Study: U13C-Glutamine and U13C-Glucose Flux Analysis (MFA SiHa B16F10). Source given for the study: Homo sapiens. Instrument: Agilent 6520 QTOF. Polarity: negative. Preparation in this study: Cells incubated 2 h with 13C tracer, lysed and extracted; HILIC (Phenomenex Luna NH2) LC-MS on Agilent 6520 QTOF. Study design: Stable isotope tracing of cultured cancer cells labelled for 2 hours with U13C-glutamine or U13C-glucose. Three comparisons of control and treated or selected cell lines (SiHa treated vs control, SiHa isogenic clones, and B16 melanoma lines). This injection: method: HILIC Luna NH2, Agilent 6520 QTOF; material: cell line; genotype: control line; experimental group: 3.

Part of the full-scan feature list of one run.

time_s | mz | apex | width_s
766 | 262.934 | 1.1e3 | 22
766 | 158.948 | 1.0e3 | 21
766 | 646.794 | 9.7e2 | 19
767 | 512.831 | 1.3e3 | 50
767 | 824.724 | 1.2e3 | 19
768 | 254.906 | 1.4e3 | 22
768 | 456.838 | 1.2e3 | 15
768 | 211.077 | 1.0e3 | 22
770 | 298.922 | 1.0e3 | 37
770 | 532.983 | 9.9e2 | 14
771 | 440.939 | 1.4e3 | 22
771 | 329.987 | 1.2e3 | 21
771 | 178.059 | 1.1e3 | 28
772 | 376.904 | 1.9e3 | 67
772 | 158.951 | 1.2e3 | 11
772 | 301.049 | 1.0e3 | 35
774 | 180.952 | 1.5e3 | 20
775 | 193.054 | 1.4e3 | 57
775 | 344.864 | 1.0e3 | 12
775 | 488.823 | 1.0e3 | 6
776 | 358.889 | 1.5e3 | 19
776 | 227.203 | 1.3e3 | 6
777 | 352.862 | 1.4e3 | 48
778 | 292.891 | 1.1e3 | 11
778 | 255.960 | 1.0e3 | 46
778 | 380.921 | 9.9e2 | 17
779 | 594.785 | 1.2e3 | 24
780 | 94.981 | 2.2e3 | 176
780 | 340.988 | 1.3e3 | 19
780 | 292.894 | 1.1e3 | 43
781 | 164.974 | 2.2e3 | 9
781 | 177.984 | 1.9e3 | 146
781 | 336.959 | 1.4e3 | 29
781 | 824.723 | 1.1e3 | 34
782 | 254.908 | 1.2e3 | 8
782 | 314.024 | 9.9e2 | 9
783 | 556.796 | 9.9e2 | 59
784 | 336.906 | 2.3e3 | 44
784 | 506.831 | 1.7e3 | 60
784 | 328.893 | 1.5e3 | 68
784 | 428.854 | 9.7e2 | 10
785 | 512.829 | 1.3e3 | 28
786 | 289.067 | 1.2e3 | 20
786 | 253.022 | 1.0e3 | 24
788 | 350.870 | 1.5e3 | 75
788 | 310.879 | 1.2e3 | 9
788 | 336.956 | 1.2e3 | 12
790 | 612.794 | 1.5e3 | 56
790 | 540.825 | 1.3e3 | 45
790 | 336.069 | 1.2e3 | 20
791 | 428.847 | 1.3e3 | 21
792 | 255.023 | 1.1e3 | 9
792 | 262.930 | 1.0e3 | 7
793 | 456.836 | 1.4e3 | 39
793 | 314.927 | 1.1e3 | 30
793 | 450.832 | 1.1e3 | 19
794 | 333.059 | 3.1e3 | 20
794 | 434.856 | 2.0e3 | 59
794 | 440.870 | 1.9e3 | 38
794 | 534.813 | 1.3e3 | 58
794 | 344.869 | 1.1e3 | 38
795 | 271.098 | 1.9e3 | 52
796 | 178.982 | 1.4e3 | 22
796 | 286.903 | 1.0e3 | 8
796 | 594.778 | 1.0e3 | 22
797 | 283.266 | 1.8e3 | 5
797 | 247.038 | 1.8e3 | 14
797 | 198.910 | 1.2e3 | 33
800 | 176.929 | 2.4e3 | 89
800 | 289.064 | 1.3e3 | 31
800 | 322.884 | 1.2e3 | 9
801 | 222.928 | 2.0e3 | 87
801 | 322.888 | 1.2e3 | 44
801 | 416.844 | 1.1e3 | 6
804 | 164.970 | 2.5e3 | 45
804 | 216.921 | 1.6e3 | 27
805 | 440.863 | 1.8e3 | 31
805 | 244.906 | 1.3e3 | 38
806 | 180.951 | 1.4e3 | 42
806 | 280.971 | 1.1e3 | 12
807 | 230.927 | 2.4e3 | 72
808 | 154.012 | 1.8e3 | 21
808 | 257.045 | 1.4e3 | 27
808 | 406.156 | 1.2e3 | 48
808 | 259.128 | 1.2e3 | 13
809 | 223.019 | 1.2e3 | 7
809 | 246.900 | 1.1e3 | 44
809 | 406.161 | 1.0e3 | 25
810 | 227.099 | 1.7e3 | 16
810 | 258.927 | 1.0e3 | 12
811 | 132.030 | 2.2e3 | 17
814 | 247.041 | 1.9e3 | 7
814 | 170.034 | 1.7e3 | 17
814 | 307.978 | 1.2e3 | 18
814 | 228.049 | 1.0e3 | 8
815 | 485.921 | 2.7e3 | 18
815 | 285.998 | 2.0e3 | 13
815 | 285.047 | 1.3e3 | 16
815 | 525.912 | 1.1e3 | 18
816 | 250.031 | 2.3e3 | 18
816 | 485.918 | 2.1e3 | 21
816 | 359.045 | 1.7e3 | 14
817 | 419.948 | 2.9e3 | 19
817 | 315.083 | 2.0e3 | 15
817 | 227.101 | 1.8e3 | 43
817 | 399.035 | 1.2e3 | 13
817 | 505.000 | 9.7e2 | 16
818 | 331.267 | 1.5e3 | 46
818 | 416.271 | 1.1e3 | 13
819 | 147.048 | 2.7e3 | 15
819 | 337.063 | 1.6e3 | 15
820 | 253.022 | 1.4e3 | 39
821 | 251.063 | 1.4e3 | 48
821 | 291.095 | 1.3e3 | 15
822 | 169.030 | 1.6e3 | 19
823 | 185.090 | 2.2e3 | 32
824 | 134.973 | 2.8e3 | 124
824 | 158.950 | 1.3e3 | 74
824 | 336.903 | 1.0e3 | 13
825 | 162.960 | 2.1e3 | 58
825 | 253.019 | 1.7e3 | 19
825 | 271.095 | 1.3e3 | 17
825 | 462.990 | 1.3e3 | 46
825 | 198.911 | 1.2e3 | 49
826 | 397.018 | 1.6e3 | 41
827 | 275.106 | 1.5e3 | 51
829 | 177.035 | 2.1e3 | 14
830 | 334.142 | 1.0e3 | 42
831 | 167.080 | 2.3e3 | 44
831 | 391.284 | 1.0e3 | 18
832 | 357.026 | 1.9e3 | 45
832 | 291.055 | 1.8e3 | 33
832 | 289.065 | 1.5e3 | 11
833 | 724.075 | 1.3e3 | 23
834 | 473.286 | 1.2e3 | 38
834 | 152.932 | 9.8e2 | 61
835 | 567.053 | 2.0e3 | 20
835 | 244.907 | 1.4e3 | 52
835 | 255.024 | 1.3e3 | 33
835 | 728.041 | 1.1e3 | 20
836 | 216.923 | 1.7e3 | 14
836 | 150.934 | 1.0e3 | 38
836 | 211.076 | 9.9e2 | 37
837 | 545.070 | 2.8e3 | 21
837 | 164.967 | 2.1e3 | 14
837 | 667.118 | 1.7e3 | 23
837 | 706.038 | 1.6e3 | 11
837 | 232.063 | 1.1e3 | 62
838 | 254.959 | 3.0e3 | 41
838 | 253.023 | 1.5e3 | 11
838 | 285.049 | 1.5e3 | 32
838 | 222.928 | 1.2e3 | 11
838 | 258.922 | 1.1e3 | 47
839 | 174.059 | 1.9e3 | 80
839 | 416.268 | 1.5e3 | 110
839 | 406.159 | 1.1e3 | 34
840 | 663.103 | 1.3e3 | 22
840 | 322.885 | 9.9e2 | 49
841 | 124.963 | 1.9e3 | 67
841 | 684.082 | 1.7e3 | 26
841 | 235.180 | 1.2e3 | 70
841 | 254.908 | 1.0e3 | 9
843 | 173.102 | 1.6e3 | 26
843 | 208.070 | 1.6e3 | 97
844 | 270.933 | 1.6e3 | 25
844 | 192.069 | 1.4e3 | 96
844 | 291.097 | 1.3e3 | 19
845 | 98.952 | 3.1e3 | 121
845 | 204.913 | 2.0e3 | 53
845 | 291.055 | 1.6e3 | 16
846 | 138.943 | 3.0e3 | 103
846 | 255.021 | 1.2e3 | 11
846 | 260.023 | 1.0e3 | 8
847 | 164.962 | 2.5e3 | 11
847 | 216.921 | 1.7e3 | 60
847 | 258.919 | 1.3e3 | 12
848 | 433.290 | 1.2e3 | 33
848 | 325.021 | 1.1e3 | 10
850 | 292.891 | 1.3e3 | 29
851 | 255.233 | 3.2e3 | 81
851 | 283.264 | 2.5e3 | 91
851 | 177.034 | 1.8e3 | 27
852 | 855.980 | 2.3e3 | 7
852 | 271.098 | 1.6e3 | 156
852 | 432.260 | 1.3e3 | 54
852 | 193.055 | 1.2e3 | 59
852 | 1148.204 | 1.1e3 | 8
853 | 1133.985 | 2.8e3 | 6
853 | 1090.039 | 2.3e3 | 5
853 | 794.008 | 2.3e3 | 6
853 | 1006.022 | 2.1e3 | 7
853 | 177.038 | 1.8e3 | 19
853 | 908.053 | 1.5e3 | 9
853 | 815.484 | 1.5e3 | 4
853 | 1061.012 | 1.5e3 | 4
853 | 989.021 | 1.4e3 | 7
853 | 877.003 | 1.4e3 | 6
853 | 1160.103 | 1.4e3 | 7
854 | 605.998 | 2.6e3 | 9
854 | 1062.020 | 2.2e3 | 7
854 | 827.988 | 1.5e3 | 9
854 | 1083.989 | 1.5e3 | 7
854 | 1078.125 | 1.4e3 | 6
854 | 1008.005 | 1.3e3 | 7
855 | 233.047 | 2.2e3 | 78
855 | 889.027 | 1.4e3 | 7
856 | 164.968 | 1.9e3 | 12
856 | 286.907 | 1.1e3 | 14
856 | 204.966 | 1.1e3 | 4
857 | 180.946 | 1.1e3 | 8
858 | 253.024 | 1.8e3 | 29
860 | 336.901 | 1.1e3 | 23
861 | 196.992 | 1.1e3 | 42
864 | 306.075 | 1.4e3 | 20
865 | 94.983 | 1.2e3 | 20
865 | 217.090 | 1.0e3 | 14
866 | 198.961 | 1.7e3 | 22
867 | 275.106 | 1.7e3 | 101
867 | 258.918 | 1.4e3 | 8
867 | 432.266 | 1.0e3 | 12
867 | 443.132 | 1.0e3 | 4
868 | 447.273 | 1.3e3 | 149
869 | 286.045 | 1.0e3 | 19
870 | 193.054 | 1.2e3 | 9
870 | 325.022 | 9.7e2 | 9
871 | 441.135 | 1.3e3 | 27
872 | 173.100 | 1.2e3 | 8
873 | 256.897 | 2.6e3 | 21
873 | 214.935 | 1.4e3 | 21
873 | 319.067 | 1.3e3 | 22
873 | 235.182 | 1.1e3 | 44
873 | 379.997 | 1.1e3 | 15
874 | 196.930 | 2.5e3 | 28
874 | 322.013 | 1.9e3 | 22
874 | 218.911 | 1.7e3 | 32
874 | 527.068 | 1.1e3 | 20
874 | 310.005 | 1.0e3 | 23
874 | 304.168 | 1.0e3 | 48
875 | 399.987 | 1.5e3 | 30
876 | 521.079 | 2.8e3 | 18
876 | 200.900 | 1.5e3 | 20
877 | 118.953 | 2.1e3 | 23
877 | 274.106 | 2.0e3 | 7
877 | 449.107 | 1.9e3 | 16
877 | 178.974 | 1.9e3 | 13
877 | 279.047 | 1.4e3 | 12
877 | 242.945 | 1.3e3 | 17
877 | 289.064 | 1.3e3 | 14
877 | 328.165 | 1.2e3 | 9
877 | 583.053 | 9.7e2 | 18
878 | 461.113 | 3.1e3 | 18
878 | 561.072 | 1.9e3 | 17
878 | 358.114 | 1.7e3 | 12
878 | 203.066 | 1.1e3 | 19
878 | 348.886 | 1.1e3 | 17
878 | 443.115 | 9.8e2 | 6
879 | 274.904 | 2.1e3 | 24
879 | 280.040 | 1.9e3 | 22
879 | 644.179 | 1.4e3 | 15
879 | 548.190 | 1.2e3 | 7
879 | 350.015 | 1.0e3 | 11
879 | 475.301 | 1.0e3 | 49
879 | 286.040 | 9.9e2 | 18
880 | 356.024 | 3.1e3 | 23
880 | 152.013 | 2.5e3 | 25
880 | 174.059 | 2.0e3 | 87
880 | 291.096 | 1.2e3 | 20
880 | 358.015 | 1.1e3 | 18
880 | 471.088 | 1.0e3 | 21
881 | 214.938 | 1.9e3 | 9
881 | 288.920 | 1.7e3 | 25
881 | 274.102 | 1.5e3 | 17
881 | 279.050 | 1.5e3 | 8
881 | 390.137 | 1.0e3 | 27
881 | 420.011 | 1.0e3 | 20
882 | 236.922 | 1.2e3 | 29
882 | 254.905 | 9.7e2 | 12
883 | 306.073 | 2.0e3 | 7
883 | 178.972 | 1.3e3 | 12
884 | 258.916 | 1.7e3 | 20
884 | 449.289 | 1.3e3 | 125
885 | 358.117 | 1.2e3 | 16
886 | 461.285 | 9.8e2 | 16
887 | 247.046 | 2.3e3 | 19
888 | 459.305 | 1.1e3 | 11
889 | 289.070 | 1.1e3 | 13
890 | 294.900 | 1.2e3 | 25
891 | 253.020 | 2.0e3 | 13
891 | 467.036 | 1.2e3 | 23
892 | 256.900 | 1.9e3 | 16
893 | 263.006 | 1.4e3 | 16
894 | 285.098 | 1.3e3 | 19
894 | 178.978 | 9.9e2 | 6
895 | 234.923 | 2.3e3 | 70
895 | 249.044 | 1.5e3 | 14
895 | 325.022 | 1.3e3 | 21
896 | 137.936 | 1.0e3 | 51
897 | 473.287 | 1.3e3 | 112
897 | 288.914 | 1.2e3 | 12
897 | 211.076 | 1.1e3 | 15
899 | 325.025 | 1.4e3 | 19
899 | 274.053 | 1.1e3 | 8
899 | 146.032 | 1.0e3 | 9
900 | 233.048 | 2.1e3 | 41
900 | 233.925 | 2.1e3 | 40
900 | 196.994 | 1.2e3 | 27
900 | 294.041 | 1.0e3 | 9
901 | 432.261 | 1.2e3 | 43
901 | 214.923 | 1.1e3 | 15
903 | 433.293 | 1.9e3 | 75
903 | 150.935 | 1.5e3 | 101
903 | 171.006 | 1.3e3 | 17
903 | 461.289 | 1.0e3 | 12
903 | 314.027 | 1.0e3 | 20
904 | 247.047 | 2.0e3 | 40
904 | 254.908 | 1.2e3 | 17
904 | 443.122 | 1.2e3 | 17
905 | 289.065 | 1.1e3 | 17
906 | 371.242 | 1.5e3 | 16
906 | 195.035 | 1.2e3 | 9
906 | 239.017 | 1.1e3 | 19
907 | 140.011 | 1.4e3 | 20
908 | 533.106 | 1.1e3 | 17
908 | 304.061 | 9.9e2 | 29
908 | 232.060 | 9.8e2 | 8
909 | 193.056 | 1.3e3 | 30
910 | 442.114 | 2.7e3 | 19
910 | 431.228 | 2.1e3 | 23
910 | 210.925 | 1.0e3 | 24
911 | 285.046 | 1.2e3 | 26
911 | 195.036 | 1.1e3 | 5
912 | 343.212 | 3.1e3 | 17
912 | 329.197 | 1.5e3 | 16
912 | 680.108 | 9.9e2 | 7
913 | 288.066 | 2.9e3 | 19
913 | 336.898 | 2.6e3 | 39
913 | 177.034 | 2.5e3 | 28
913 | 310.082 | 1.5e3 | 9
913 | 394.004 | 1.3e3 | 29
914 | 667.190 | 1.9e3 | 15
914 | 387.997 | 1.8e3 | 25
914 | 641.211 | 1.6e3 | 19
914 | 210.087 | 1.5e3 | 19
914 | 160.008 | 1.5e3 | 18
914 | 157.123 | 1.4e3 | 79
914 | 410.049 | 1.2e3 | 7
914 | 167.043 | 1.1e3 | 28
914 | 146.040 | 1.1e3 | 13
914 | 155.081 | 1.0e3 | 11
914 | 316.182 | 9.9e2 | 16
915 | 366.016 | 2.9e3 | 26
915 | 228.099 | 2.6e3 | 19
915 | 254.078 | 2.5e3 | 25
915 | 154.028 | 1.8e3 | 23
915 | 701.085 | 1.1e3 | 17
915 | 238.080 | 1.1e3 | 19
915 | 141.063 | 9.8e2 | 8
916 | 128.036 | 3.3e3 | 23
916 | 273.092 | 2.6e3 | 17
916 | 181.058 | 9.9e2 | 17
917 | 301.166 | 1.7e3 | 18
917 | 345.033 | 1.2e3 | 11
917 | 346.034 | 1.2e3 | 14
918 | 679.105 | 2.3e3 | 18
918 | 318.075 | 1.8e3 | 28
918 | 210.921 | 1.1e3 | 7
918 | 287.149 | 1.1e3 | 10
919 | 356.047 | 2.0e3 | 6
919 | 260.090 | 1.6e3 | 18
919 | 310.088 | 1.4e3 | 9
919 | 193.058 | 1.4e3 | 11
919 | 352.039 | 1.3e3 | 25
919 | 605.994 | 1.2e3 | 19
919 | 529.169 | 1.1e3 | 20
919 | 297.042 | 1.0e3 | 5
920 | 211.080 | 1.2e3 | 26
921 | 660.132 | 2.7e3 | 14
921 | 199.969 | 1.8e3 | 14
921 | 415.025 | 1.1e3 | 18
922 | 405.159 | 1.5e3 | 49
922 | 304.058 | 1.4e3 | 26
922 | 682.114 | 1.3e3 | 15
924 | 243.096 | 1.1e3 | 6
924 | 297.039 | 1.1e3 | 19
925 | 296.044 | 2.5e3 | 20
925 | 192.066 | 1.4e3 | 18
926 | 233.044 | 2.0e3 | 15
926 | 391.005 | 1.3e3 | 14
926 | 432.263 | 1.1e3 | 84
927 | 604.992 | 1.7e3 | 24
927 | 352.041 | 1.0e3 | 9
929 | 325.166 | 1.3e3 | 8
930 | 329.072 | 2.7e3 | 7
930 | 176.930 | 2.1e3 | 78
930 | 195.036 | 1.4e3 | 26
930 | 253.073 | 1.2e3 | 17
930 | 214.918 | 1.1e3 | 18
930 | 287.150 | 1.0e3 | 27
931 | 285.098 | 1.5e3 | 13
931 | 325.024 | 1.1e3 | 17
